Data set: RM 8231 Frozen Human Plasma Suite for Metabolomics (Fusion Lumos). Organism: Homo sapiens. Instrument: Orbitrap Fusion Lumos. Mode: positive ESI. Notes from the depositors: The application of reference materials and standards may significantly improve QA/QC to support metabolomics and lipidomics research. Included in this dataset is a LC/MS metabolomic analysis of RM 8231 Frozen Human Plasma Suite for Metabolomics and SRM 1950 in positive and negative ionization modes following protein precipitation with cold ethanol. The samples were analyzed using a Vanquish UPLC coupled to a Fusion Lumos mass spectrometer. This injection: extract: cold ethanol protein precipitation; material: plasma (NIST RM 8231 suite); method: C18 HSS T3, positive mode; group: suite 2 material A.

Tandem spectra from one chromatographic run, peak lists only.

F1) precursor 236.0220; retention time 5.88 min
strong (>30%): 84.9589
medium (5-30%): 56.9643 73.0461 85.9623 91.0566 102.9695 107.0513 134.0591 135.0625 209.0303 223.0626 227.0406
weak (<5%): 55.0538 67.0538 69.0693 81.0693 83.0848 93.0692 95.0847 111.0433 120.9801 167.0418 185.0520 219.0143 225.0783

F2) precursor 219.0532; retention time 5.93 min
strong (>30%): 56.9645 133.0165
medium (5-30%): 112.9904 115.0061 131.0009 149.0114 151.0271 189.0424 191.0581 209.0687
weak (<5%): 70.9801 84.9592 139.0123 203.1420 207.0529 219.0529

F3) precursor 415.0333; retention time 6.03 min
strong (>30%): 73.0460 91.0564 344.9748
medium (5-30%): 313.2032 326.9653 331.2143 415.0350
weak (<5%): 61.0099 80.9473 107.9657 302.0884 345.0461

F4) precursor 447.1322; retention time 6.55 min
strong (>30%): 217.0640 261.0538 262.0569 279.0642 280.0673
medium (5-30%): 174.0220 192.0326 215.0484 218.0673 235.0747 236.0777 243.0437 244.0468 403.1141 431.1086
weak (<5%): 56.9647 73.0465 91.0569 175.0255 188.0378 193.0357 206.0479 216.0515 261.0292 316.0589 317.0620 362.0246 387.1186

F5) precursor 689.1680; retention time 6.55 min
strong (>30%): 374.0318 392.0424 503.0893 689.1678
medium (5-30%): 244.9739 262.9845 317.0102 335.0208 345.0057 356.0224 372.0171 390.0272 430.0482 485.0793 559.1028
weak (<5%): 215.9478 227.0781 282.0055 283.0092 299.0035 319.0254 363.0140 373.0223 410.0519 458.0674 521.0966 587.1243 587.6251

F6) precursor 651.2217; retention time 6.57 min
strong (>30%): 261.0536 262.0566 279.0638 448.1345
medium (5-30%): 75.0755 91.0569 188.0697 189.0733 217.0635 235.0753 243.0437 244.0457 249.0607 280.0670 316.0605 430.1115 431.1087 447.1323
weak (<5%): 68.0425 136.9545 146.0587

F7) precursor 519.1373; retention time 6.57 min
strong (>30%): 167.0543 299.0604
medium (5-30%): 73.0460 91.0565 149.0437 225.0415 239.0934 281.0504 283.0291 344.9753 359.0266 415.0361
weak (<5%): 223.0627 326.9658

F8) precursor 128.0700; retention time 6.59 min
strong (>30%): 70.0645 82.0644 100.0749
medium (5-30%): 55.0538 75.0223 83.0722 91.0534 95.0484 101.0378 102.0456 105.0439 110.0592 119.0483 128.0702
weak (<5%): 51.0225 53.0382 54.0334 55.0412 56.0490 57.0443 65.0380 67.0411 68.0489 77.0380 78.0457 80.0488 86.0594 96.0517

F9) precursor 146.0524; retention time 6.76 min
strong (>30%): 91.0535 118.0643
medium (5-30%): 117.0564

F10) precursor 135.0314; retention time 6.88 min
strong (>30%): 56.9642 84.9588
medium (5-30%): 70.9795 102.9693
weak (<5%): 79.0534 88.9896 106.9999 120.9797

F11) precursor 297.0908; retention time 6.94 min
strong (>30%): 255.0389 273.0494 297.0908
medium (5-30%): 56.9643 62.9812 84.9589 229.1033 237.0286 265.0229 283.0311 285.0447
weak (<5%): 73.0462 97.9906 102.9695 107.0071 121.0227 131.0073 154.0277 165.0488 193.0433 195.0594 209.0751 219.0198 257.0981 266.9974 285.0114

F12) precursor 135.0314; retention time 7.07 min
strong (>30%): 56.9643 84.9589
medium (5-30%): 70.9796 88.9898 102.9694 107.0001
weak (<5%): 79.0536 120.9799

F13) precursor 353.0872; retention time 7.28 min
strong (>30%): 251.0919 269.1025
medium (5-30%): 165.0191 183.0296 209.0087 227.0192 239.0921 269.0698 295.0825 321.2071 339.0714 339.2194
weak (<5%): 57.0697 96.0435 96.9565 203.9995 233.0827 321.0613

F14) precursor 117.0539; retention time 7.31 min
strong (>30%): 56.9643 84.9590
medium (5-30%): 102.9695

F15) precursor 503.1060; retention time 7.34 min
strong (>30%): 73.0462 91.0566 149.0440 167.0544 168.0548 299.0606 300.0612 345.9756
medium (5-30%): 74.0460 107.9659 150.0445 239.0938 240.0944 281.0493 282.0513 283.0292 344.9753 359.0272 360.0289 415.0333 416.0354
weak (<5%): 80.0208 92.0558 174.1593 277.7614 284.0293 374.9644

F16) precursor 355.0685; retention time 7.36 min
strong (>30%): 73.0462 91.0566 286.0088
medium (5-30%): 61.0102 72.0802 74.0457 74.0499 92.0560 107.9661 268.9764 269.9766 285.0083
weak (<5%): 65.9527 84.9595 95.0848 100.1143 104.0498 347.9897

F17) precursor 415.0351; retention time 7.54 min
strong (>30%): 73.0460 91.0564 344.9748
medium (5-30%): 107.9657 313.2033 326.9664 331.2148 415.0349
weak (<5%): 61.0099 344.9260 345.0244 362.9876

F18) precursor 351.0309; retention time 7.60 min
strong (>30%): 239.9990 258.0094
medium (5-30%): 97.9908 116.0013 221.9892
weak (<5%): 134.0117 272.0260 276.0200 307.0406 319.1932 325.0508 337.2040

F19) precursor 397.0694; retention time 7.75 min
strong (>30%): 210.0427 228.0531 254.0323
medium (5-30%): 56.9646 105.0329 192.0332 224.0584 236.0225 242.0688 268.0480 272.0428 327.1001 345.1103
weak (<5%): 397.0684

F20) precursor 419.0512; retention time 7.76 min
strong (>30%): 258.0038 276.0143
medium (5-30%): 71.0850 149.0225 232.0247 393.0721 419.0509
weak (<5%): 57.0695 85.1006 375.0617

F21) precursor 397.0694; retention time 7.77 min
strong (>30%): 192.0323 193.0355 210.0428 211.0460 236.0221 237.0254 254.0325 255.0357
medium (5-30%): 56.9644 105.0327 218.0132 228.0534 229.0570 278.0324 328.1036
weak (<5%): 106.0362 162.0218 174.0222 211.0228 219.0147 236.0488 254.9881 272.0426 296.0432 309.8485 327.1015 346.1161 354.0854

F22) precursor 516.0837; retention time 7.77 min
strong (>30%): 285.0675 422.0417 446.1145 516.0837
medium (5-30%): 258.0042 267.0561 276.0147 291.9796 303.0774 309.9895 334.0627 360.0428 373.0475 378.0519 389.9481 391.0589 402.1249 404.0320 407.9590 428.1067 440.0508 444.1006 464.1261
weak (<5%): 384.1161 389.4662 408.0894

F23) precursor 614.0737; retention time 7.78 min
strong (>30%): 453.0262 614.0729
medium (5-30%): 175.0334 224.0279 291.9813 309.9894 365.0479 383.0568 409.0367 435.0174 471.0368
weak (<5%): 76.0243 237.8908 371.9716 521.8212 545.8013

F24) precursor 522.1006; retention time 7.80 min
strong (>30%): 175.0332 258.0040 522.0995
medium (5-30%): 73.0461 91.0569 167.0552 169.0518 224.0287 265.2696 276.0143 297.9959 299.0597 300.0611 301.0587 302.0561 370.0568 388.0662 392.0407 410.0494 503.4966
weak (<5%): 57.0696 113.9371 230.9933 264.2640 344.0765 376.9341 418.0279 433.4376

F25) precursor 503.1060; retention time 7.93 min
strong (>30%): 73.0462 91.0566 149.0438 167.0545 168.0551 299.0607 300.0612 345.9754
medium (5-30%): 74.0458 150.0444 221.0839 239.0938 240.0945 281.0509 282.0523 284.0295 344.9761 359.0289 360.0288 416.0367
weak (<5%): 84.0396 107.9661 283.0315 323.3736

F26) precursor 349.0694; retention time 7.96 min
strong (>30%): 97.9905 116.0011 220.0808 260.0774 274.0385 278.0883
medium (5-30%): 56.9643 128.9864 134.0117 156.9815 171.9920 174.0083 189.0224 191.0013 202.0709 206.0482 207.0516 208.0039 209.0124 219.0512 231.0332 249.0430 259.0747 260.1064 261.0618 261.1077 276.0537 279.1182

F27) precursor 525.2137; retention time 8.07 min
strong (>30%): 107.9659 349.1818 350.1853
medium (5-30%): 80.9472 350.1404
weak (<5%): 52.0130 64.0876 70.9067 137.0253 263.2826

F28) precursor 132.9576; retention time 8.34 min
strong (>30%): 68.9816 86.9920 105.0025
medium (5-30%): 56.9418 91.0233 104.9070 105.0690 119.0181 123.0130
weak (<5%): 58.9974 72.9365 77.0077 86.0957 90.9469 91.0535 101.0076

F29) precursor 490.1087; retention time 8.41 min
strong (>30%): 101.9486 119.9591 314.0395 332.0500
medium (5-30%): 137.9696 296.0303
weak (<5%): 155.9802 269.0546 313.9969 328.0556

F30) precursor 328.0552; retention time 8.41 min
strong (>30%): 101.9489 119.9593
medium (5-30%): 137.9698 314.0393
weak (<5%): 71.9511 155.9804 254.0780 272.0892 282.0733 296.0305

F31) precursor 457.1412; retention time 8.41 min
strong (>30%): 271.0876 281.0718 299.0824
medium (5-30%): 253.0771
weak (<5%): 84.9589 235.0673 263.0632 267.9275 295.0878

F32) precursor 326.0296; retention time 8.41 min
strong (>30%): 194.0789 268.0255 271.0118
medium (5-30%): 109.0627 193.0713 250.0237 253.0012 267.0166 285.0278
weak (<5%): 55.0415 82.0520 137.0575 154.1686 155.0673 184.7917 194.0584 194.0999 195.0835 266.0172 269.0320 282.0423

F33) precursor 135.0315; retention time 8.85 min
strong (>30%): 56.9643 84.9590
medium (5-30%): 70.9797 88.9898 102.9694 107.0001
weak (<5%): 79.0536 120.9799

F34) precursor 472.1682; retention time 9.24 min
strong (>30%): 233.0684 409.1726
medium (5-30%): 107.9658 207.0530 251.0785 259.0846 277.0941 321.1216 365.1473
weak (<5%): 66.0274 74.0593 103.0377 163.0259 189.0431 273.3320 303.1118 358.0077 409.1111

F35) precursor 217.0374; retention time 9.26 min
strong (>30%): 56.9643 84.9590
medium (5-30%): 55.0538 102.9695 161.0473 189.0423
weak (<5%): 67.0539 79.0538 81.0693 91.0536 93.0690 105.0692 107.0852 119.0850 120.9800 133.1003 199.1137 207.0533

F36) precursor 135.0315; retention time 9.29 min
strong (>30%): 56.9643 84.9590
medium (5-30%): 70.9797 88.9899 102.9695 107.0001
weak (<5%): 79.0536 95.0484

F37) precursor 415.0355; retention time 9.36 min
strong (>30%): 73.0460 91.0564 344.9747
medium (5-30%): 107.9657 313.2035 326.9660 331.2129 415.0346
weak (<5%): 61.0101 62.9889 75.0255 80.9471 105.0721 307.9935 344.9253 345.0232 358.9886 399.0063

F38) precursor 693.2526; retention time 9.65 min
strong (>30%): 517.2210
medium (5-30%): 52.0013 107.9659 463.2795 693.2484

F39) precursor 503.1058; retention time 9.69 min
strong (>30%): 149.0442 167.0547 299.0606 344.9752
medium (5-30%): 73.0464 91.0568 107.9662 239.0939 281.0509 283.0288 359.0274 415.0351
weak (<5%): 221.0830 264.2661 326.9654

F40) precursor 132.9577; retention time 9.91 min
strong (>30%): 68.9816 86.9920 105.0025
medium (5-30%): 56.9418 91.0233 104.9070 105.0690 119.0181 123.0130
weak (<5%): 58.9974 72.9365 77.0077 90.9469 91.0535 101.0076 109.0338

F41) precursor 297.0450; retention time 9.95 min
strong (>30%): 283.0291 285.0444 297.0448
medium (5-30%): 73.0461 81.0691 84.9588 91.0567 98.9747 144.9799 265.0195 266.9985
weak (<5%): 55.0537 56.9642 57.0693 83.0851 95.0843 102.9701 137.0586 162.9905 170.9949 201.9723 209.0783 225.0432 267.0305 269.0126 282.9938 283.0572 285.3566

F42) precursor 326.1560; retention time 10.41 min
strong (>30%): 326.1574
medium (5-30%): 58.9070 178.0849

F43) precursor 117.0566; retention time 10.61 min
strong (>30%): 56.9643 84.9590
medium (5-30%): 102.9695
weak (<5%): 70.9799

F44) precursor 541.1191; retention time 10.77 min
strong (>30%): 541.1191
medium (5-30%): 107.9656 490.2376
weak (<5%): 63.9425

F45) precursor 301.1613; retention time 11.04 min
strong (>30%): 301.1609
medium (5-30%): 84.9589 259.1142 268.9756 285.0277 287.0085
weak (<5%): 84.0510 86.0107 260.9778

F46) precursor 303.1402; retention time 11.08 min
strong (>30%): 57.0693 69.0694 81.0692 84.9589 91.0536 95.0846 105.0692 119.0845 131.0844 140.0291 147.1168 224.9403 264.9283 303.1391
medium (5-30%): 75.9049

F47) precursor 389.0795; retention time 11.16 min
strong (>30%): 188.0375 206.0480 250.0377 268.0484
medium (5-30%): 56.9644 224.0585 232.0272 389.0796
weak (<5%): 91.0568 107.9662 170.0279 206.0256 214.0167 220.0314 220.0630 264.0536 287.0079 357.0663 363.0991

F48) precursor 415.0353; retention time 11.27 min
strong (>30%): 73.0461 91.0565 344.9749
medium (5-30%): 107.9658 313.2030 326.9646 331.2151 415.0353
weak (<5%): 80.9472 105.0717 295.1929 344.9251

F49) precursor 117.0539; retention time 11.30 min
strong (>30%): 56.9644 84.9590
medium (5-30%): 102.9695

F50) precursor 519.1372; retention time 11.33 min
strong (>30%): 167.0547 299.0604
medium (5-30%): 73.0464 91.0569 149.0442 225.0422 239.0938 281.0504 344.9747 359.0266 415.0334
weak (<5%): 107.9662 181.0706 223.0628 283.0293 326.9639

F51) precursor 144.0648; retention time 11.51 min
strong (>30%): 56.0490 69.0693 70.0645 88.0386 98.0592 98.0956 144.0648
medium (5-30%): 55.0173 55.0538 56.9642 60.0439 68.0489 81.0327 84.0436 84.0803 84.9588 86.0594 86.0957 96.0436 111.9844 115.0534 116.0611 116.0698 116.1060 117.0689 126.0541 129.0677 129.9948
